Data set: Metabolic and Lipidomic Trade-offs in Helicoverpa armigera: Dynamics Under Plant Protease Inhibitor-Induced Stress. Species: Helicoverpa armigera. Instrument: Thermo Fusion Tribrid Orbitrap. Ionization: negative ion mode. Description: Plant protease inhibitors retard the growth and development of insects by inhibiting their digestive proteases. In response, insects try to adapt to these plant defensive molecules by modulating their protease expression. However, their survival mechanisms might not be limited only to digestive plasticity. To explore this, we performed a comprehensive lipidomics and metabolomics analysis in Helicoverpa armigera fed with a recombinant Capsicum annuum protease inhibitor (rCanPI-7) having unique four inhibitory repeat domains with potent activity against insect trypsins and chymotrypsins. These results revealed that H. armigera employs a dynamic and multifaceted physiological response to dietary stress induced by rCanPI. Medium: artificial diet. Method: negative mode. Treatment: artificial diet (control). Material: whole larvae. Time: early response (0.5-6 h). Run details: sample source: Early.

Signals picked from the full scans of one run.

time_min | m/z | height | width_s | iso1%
7.91 | 755.5066 | 3.9e4 | 27 | 24
7.91 | 910.5428 | 3.4e4 | 21 | 59
7.91 | 836.5659 | 2.8e4 | 18 | 47
7.91 | 685.4903 | 1.8e4 | 27 | -
7.91 | 748.5135 | 1.5e4 | 16 | 59
7.91 | 603.4629 | 1.4e4 | 25 | -
7.91 | 822.4908 | 1.2e4 | 25 | 46
7.94 | 977.5994 | 7.1e4 | 12 | 56
7.94 | 826.4666 | 5.2e4 | 23 | 50
7.94 | 655.4216 | 5.1e4 | 12 | 39
7.94 | 967.5706 | 3.7e4 | 14 | 63
7.94 | 579.3603 | 3.7e4 | 14 | 37
7.94 | 493.3567 | 2.8e4 | 11 | -
7.94 | 701.4273 | 2.4e4 | 12 | 44
7.94 | 712.5092 | 1.8e4 | 21 | -
7.94 | 1091.5770 | 1.8e4 | 11 | 79
7.94 | 539.4316 | 1.3e4 | 44 | -
7.94 | 1038.2375 | 1.2e4 | 41 | -
7.94 | 892.2352 | 1.1e4 | 37 | -
7.94 | 994.5894 | 9.3e3 | 12 | -
7.94 | 877.4875 | 9.0e3 | 9 | -
7.97 | 589.3892 | 6.7e4 | 14 | 30
7.97 | 752.4872 | 5.0e4 | 27 | 44
7.97 | 703.3668 | 2.7e4 | 14 | 38
7.97 | 978.5301 | 2.1e4 | 23 | 76
7.97 | 1046.5177 | 1.4e4 | 21 | 59
7.97 | 976.5143 | 1.1e4 | 27 | 59
7.97 | 569.4782 | 9.1e3 | 16 | -
7.97 | 671.2960 | 9.0e3 | 14 | -
8.00 | 754.5031 | 8.6e4 | 28 | -
8.00 | 494.3592 | 2.3e4 | 27 | -
8.00 | 970.2510 | 1.9e4 | 34 | 30
8.00 | 1105.2219 | 1.6e4 | 37 | -
8.00 | 959.2192 | 1.5e4 | 34 | 48
8.03 | 607.4583 | 3.4e4 | 43 | -
8.03 | 719.5103 | 1.4e4 | 16 | -
8.03 | 606.3792 | 1.2e4 | 12 | -
8.03 | 605.3761 | 8.9e3 | 18 | -
8.06 | 595.4952 | 3.0e4 | 16 | 43
8.06 | 631.4693 | 1.9e4 | 16 | 41
8.06 | 587.4317 | 1.8e4 | 28 | 32
8.06 | 728.4868 | 1.7e4 | 16 | 57
8.06 | 615.4050 | 1.5e4 | 12 | -
8.06 | 864.5878 | 9.4e3 | 30 | -
8.09 | 705.5318 | 2.2e4 | 30 | -
8.09 | 908.5269 | 1.6e4 | 27 | 47
8.09 | 1027.2060 | 1.4e4 | 39 | -
8.09 | 715.5518 | 1.1e4 | 27 | -
8.12 | 437.3059 | 4.9e4 | 12 | 33
8.12 | 527.3951 | 1.2e4 | 16 | -
8.12 | 585.4740 | 9.7e3 | 23 | -
8.12 | 651.4958 | 8.9e3 | 12 | -
8.12 | 1163.1809 | 8.4e3 | 39 | -
8.15 | 657.4850 | 1.6e4 | 25 | -
8.15 | 563.3403 | 1.5e4 | 21 | -
8.15 | 673.8757 | 1.0e4 | 27 | -
8.15 | 1095.1932 | 9.3e3 | 41 | -
8.18 | 611.4898 | 1.3e4 | 28 | 41
8.23 | 561.2656 | 6.4e4 | 20 | 31
8.23 | 512.8779 | 3.9e4 | 107 | -
8.23 | 727.4377 | 3.4e4 | 29 | 58
8.23 | 355.2851 | 1.8e4 | 16 | -
8.23 | 863.4125 | 1.6e4 | 23 | -
8.23 | 519.4055 | 1.6e4 | 18 | -
8.23 | 736.4922 | 1.3e4 | 21 | -
8.23 | 383.3528 | 1.1e4 | 11 | -
8.23 | 687.4604 | 1.1e4 | 21 | -
8.26 | 718.8556 | 2.5e4 | 25 | 22
8.26 | 683.5001 | 2.4e4 | 14 | -
8.26 | 931.4000 | 1.4e4 | 27 | 43
8.26 | 970.5502 | 1.3e4 | 9 | -
8.26 | 784.8277 | 1.0e4 | 18 | -
8.29 | 693.4946 | 8.2e4 | 52 | 48
8.29 | 795.4253 | 2.1e4 | 29 | 48
8.29 | 745.4990 | 1.9e4 | 18 | -
8.29 | 595.8586 | 9.2e3 | 68 | -
8.29 | 435.8935 | 9.1e3 | 37 | -
8.29 | 634.8898 | 8.9e3 | 28 | -
8.32 | 659.4504 | 5.8e4 | 29 | -
8.32 | 580.8652 | 3.8e4 | 97 | -
8.32 | 619.4214 | 3.1e4 | 11 | 34
8.32 | 500.8524 | 2.7e4 | 98 | -
8.32 | 860.8469 | 2.1e4 | 21 | -
8.32 | 595.4342 | 2.0e4 | 30 | 45
8.32 | 713.4759 | 1.6e4 | 25 | 57
8.32 | 367.9062 | 1.4e4 | 34 | -
8.32 | 653.3912 | 1.3e4 | 16 | -
8.32 | 395.2776 | 1.0e4 | 16 | -
8.32 | 813.4857 | 9.6e3 | 20 | 76
8.32 | 881.4730 | 9.2e3 | 9 | -
8.32 | 527.8711 | 9.1e3 | 95 | -
8.35 | 782.8310 | 3.2e4 | 25 | -
8.35 | 709.4894 | 2.5e4 | 23 | -
8.35 | 657.8884 | 2.0e4 | 86 | 44
8.35 | 504.8640 | 1.9e4 | 68 | -
8.35 | 609.3919 | 1.6e4 | 11 | -
8.35 | 786.8429 | 1.5e4 | 25 | -
8.35 | 975.4761 | 1.3e4 | 32 | -
8.35 | 643.4790 | 1.1e4 | 14 | -
8.35 | 662.8294 | 1.1e4 | 97 | -
